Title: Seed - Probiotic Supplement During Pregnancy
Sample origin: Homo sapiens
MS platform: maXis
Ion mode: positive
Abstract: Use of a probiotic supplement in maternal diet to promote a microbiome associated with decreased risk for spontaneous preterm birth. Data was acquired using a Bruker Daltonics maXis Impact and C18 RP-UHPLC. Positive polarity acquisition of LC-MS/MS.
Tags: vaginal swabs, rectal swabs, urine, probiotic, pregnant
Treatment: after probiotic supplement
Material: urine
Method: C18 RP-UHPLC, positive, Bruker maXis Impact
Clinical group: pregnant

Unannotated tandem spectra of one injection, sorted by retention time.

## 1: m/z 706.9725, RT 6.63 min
[89.0631:6]
[133.0891:9]
[191.1288:6]
[644.0088:100]
[645.0130:12]

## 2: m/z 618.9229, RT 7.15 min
[125.9927:5]
[168.0042:4]
[186.9657:4]
[269.9386:4]
[274.9359:4]
[289.9421:4]
[290.9291:5]
[309.9571:4]
[329.9630:5]
[331.9551:7]
[333.9495:5]
[351.9664:5]
[352.9462:4]
[353.9588:6]
[354.9399:3]
[393.9714:24]
[395.9670:4]
[413.9744:13]
[415.9708:12]
[455.9865:18]
[457.9832:5]
[475.9942:22]
[477.9881:35]
[478.9828:5]
[520.0027:4]
[540.0069:100]
[541.0071:11]
[558.0186:32]

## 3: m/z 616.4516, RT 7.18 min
[147.1019:18]
[247.9332:15]
[289.9443:23]
[290.9295:16]
[393.9766:17]
[413.9752:18]
[455.9828:36]
[475.9974:18]
[477.9881:59]
[540.0056:100]
[558.0208:55]
[602.0117:13]
[613.3866:13]

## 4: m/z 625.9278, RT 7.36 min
[89.0629:1]
[133.0853:1]
[161.1181:1]
[331.9537:2]
[351.9619:1]
[393.9738:4]
[394.9772:1]
[413.9719:1]
[414.9814:1]
[456.9860:1]
[457.9804:1]
[476.0021:2]
[477.0056:1]
[477.9928:2]
[478.9965:3]
[540.0023:4]
[541.0093:10]
[542.0060:2]
[558.0140:3]
[559.0181:2]
[560.0282:1]
[622.0299:19]
[623.0308:100]
[624.0339:18]

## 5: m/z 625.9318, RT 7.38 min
[331.9552:2]
[353.9519:1]
[393.9717:2]
[394.9739:1]
[416.9698:2]
[455.9947:1]
[456.9905:3]
[458.9901:1]
[475.9943:1]
[476.9963:2]
[477.9905:3]
[478.9898:3]
[539.9967:3]
[541.0140:9]
[558.0151:1]
[559.0178:2]
[622.0280:18]
[623.0319:100]
[624.0343:21]

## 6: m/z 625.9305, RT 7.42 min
[101.0968:1]
[125.9935:1]
[290.9285:1]
[311.9484:1]
[393.9700:2]
[394.9724:1]
[413.9795:2]
[414.9775:1]
[416.9699:1]
[455.9897:1]
[457.9830:1]
[475.9969:2]
[476.9857:2]
[477.9906:2]
[478.9902:2]
[540.0068:5]
[541.0127:7]
[542.0059:1]
[559.0204:2]
[622.0289:15]
[623.0310:100]
[624.0347:17]

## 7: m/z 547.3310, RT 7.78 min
[263.0493:5]
[319.1102:30]
[320.1127:4]
[375.0898:2]
[375.1738:100]
[376.1754:23]
[377.1750:3]
[431.2334:28]
[432.2396:17]
[433.2336:2]
[453.2111:2]
[487.2942:9]
[488.3030:5]
[489.3070:2]
[509.2821:20]
[510.2810:4]

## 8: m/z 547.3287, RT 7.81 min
[263.0470:12]
[319.1097:27]
[320.1160:9]
[375.1724:100]
[376.1761:26]
[377.1825:5]
[431.2361:44]
[432.2371:11]
[433.2425:4]
[487.2966:8]
[488.3029:6]
[509.2799:22]
[510.2801:5]

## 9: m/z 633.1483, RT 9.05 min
[161.0190:1]
[223.0601:1]
[225.0451:1]
[227.0378:1]
[242.8478:1]
[266.9994:2]
[287.0036:1]
[300.0640:1]
[355.0714:2]
[356.0768:1]
[357.0682:4]
[374.1016:1]
[630.0837:1]
[633.1501:100]

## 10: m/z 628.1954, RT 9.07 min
[73.0476:6]
[147.0678:4]
[207.0338:8]
[223.0651:47]
[224.0642:8]
[225.0424:17]
[226.0408:5]
[267.0001:23]
[281.0529:29]
[282.0533:12]
[285.0117:18]
[286.0141:11]
[299.0627:42]
[300.0641:13]
[301.0632:5]
[341.0219:11]
[355.0703:100]
[356.0711:40]
[357.0717:17]
[358.0641:4]
[359.0288:18]
[360.0279:10]
[371.1012:13]
[372.1057:6]
[429.0911:9]
[431.0829:4]
[445.1174:6]
[625.0386:4]

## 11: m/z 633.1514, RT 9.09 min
[633.1494:100]

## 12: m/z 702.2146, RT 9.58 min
[73.0476:7]
[147.0666:6]
[149.0451:7]
[167.0591:8]
[223.0652:46]
[224.0672:12]
[225.0445:11]
[266.9997:13]
[281.0541:22]
[282.0512:6]
[285.0115:24]
[297.0829:9]
[299.0625:41]
[300.0652:7]
[341.0200:21]
[342.0177:10]
[355.0709:100]
[356.0707:37]
[357.0674:18]
[359.0299:38]
[360.0321:8]
[371.1016:20]
[372.1022:8]
[429.0887:35]
[430.0886:12]
[431.0877:8]
[445.1194:8]
[644.0125:10]

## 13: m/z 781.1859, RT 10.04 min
[149.0468:3]
[223.0701:3]
[225.0641:4]
[281.0536:5]
[282.0560:4]
[285.0102:3]
[286.0071:3]
[287.0070:3]
[299.0681:4]
[301.0622:5]
[341.0199:3]
[355.0706:7]
[356.0718:8]
[357.0675:15]
[358.0700:3]
[359.0321:5]
[360.0227:3]
[361.0277:5]
[430.0911:3]
[431.0921:3]
[781.1870:100]

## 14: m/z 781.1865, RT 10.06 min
[73.0475:3]
[149.0460:3]
[223.0647:9]
[224.0652:3]
[225.0609:6]
[281.0507:5]
[282.0522:4]
[283.0511:3]
[285.0128:5]
[286.0121:3]
[299.0631:9]
[300.0620:5]
[301.0623:5]
[341.0181:4]
[342.0178:3]
[343.0188:4]
[355.0703:18]
[356.0695:15]
[357.0699:17]
[358.0685:6]
[359.0342:5]
[360.0297:4]
[361.0250:6]
[371.1018:7]
[373.0979:6]
[430.0895:4]
[431.0849:6]
[781.1862:100]

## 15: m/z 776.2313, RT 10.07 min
[149.0460:10]
[167.0558:6]
[223.0644:29]
[224.0632:6]
[225.0452:9]
[266.9995:11]
[281.0515:21]
[282.0544:9]
[285.0113:18]
[286.0097:6]
[297.0837:15]
[299.0635:37]
[300.0659:13]
[301.0614:7]
[341.0178:21]
[343.0137:6]
[355.0712:100]
[356.0731:33]
[357.0689:22]
[359.0309:30]
[360.0318:12]
[371.1022:37]
[372.1013:11]
[373.0931:9]
[429.0891:25]
[430.0882:11]
[431.0868:7]
[445.1191:11]

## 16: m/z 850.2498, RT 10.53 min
[73.0475:5]
[149.0455:7]
[223.0650:20]
[225.0439:7]
[267.0007:7]
[281.0535:14]
[285.0108:11]
[297.0830:8]
[299.0638:30]
[300.0650:6]
[341.0202:15]
[342.0202:5]
[355.0711:100]
[356.0715:34]
[357.0698:21]
[358.0695:4]
[359.0309:27]
[360.0319:9]
[361.0297:6]
[371.1015:36]
[372.1018:12]
[373.0938:6]
[415.0379:5]
[429.0897:21]
[430.0896:12]
[431.0869:5]
[445.1213:11]
[446.1206:5]

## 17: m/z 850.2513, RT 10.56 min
[73.0474:4]
[147.0637:4]
[149.0468:5]
[223.0648:24]
[224.0661:4]
[225.0456:6]
[267.0021:8]
[281.0532:19]
[282.0537:5]
[285.0113:11]
[297.0803:10]
[299.0645:23]
[301.0576:4]
[341.0189:17]
[342.0209:7]
[355.0706:100]
[356.0726:32]
[357.0675:16]
[359.0299:28]
[360.0314:5]
[361.0296:6]
[371.1011:37]
[372.1000:11]
[373.0980:7]
[415.0395:5]
[429.0894:19]
[430.0888:9]
[445.1257:6]

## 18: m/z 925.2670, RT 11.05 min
[149.0446:6]
[223.0652:14]
[225.0448:5]
[266.9998:11]
[281.0540:14]
[282.0558:7]
[285.0121:15]
[286.0122:5]
[297.0858:5]
[299.0645:31]
[300.0630:8]
[341.0190:21]
[355.0706:100]
[356.0711:25]
[357.0679:19]
[358.0703:6]
[359.0292:29]
[360.0323:7]
[361.0278:7]
[371.1025:37]
[372.1028:14]
[373.0988:9]
[429.0901:34]
[430.0909:12]
[431.0862:7]
[445.1183:10]
[446.1208:5]
[447.1172:4]

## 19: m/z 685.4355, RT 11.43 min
[685.2789:1]
[685.4368:100]
[685.5865:1]
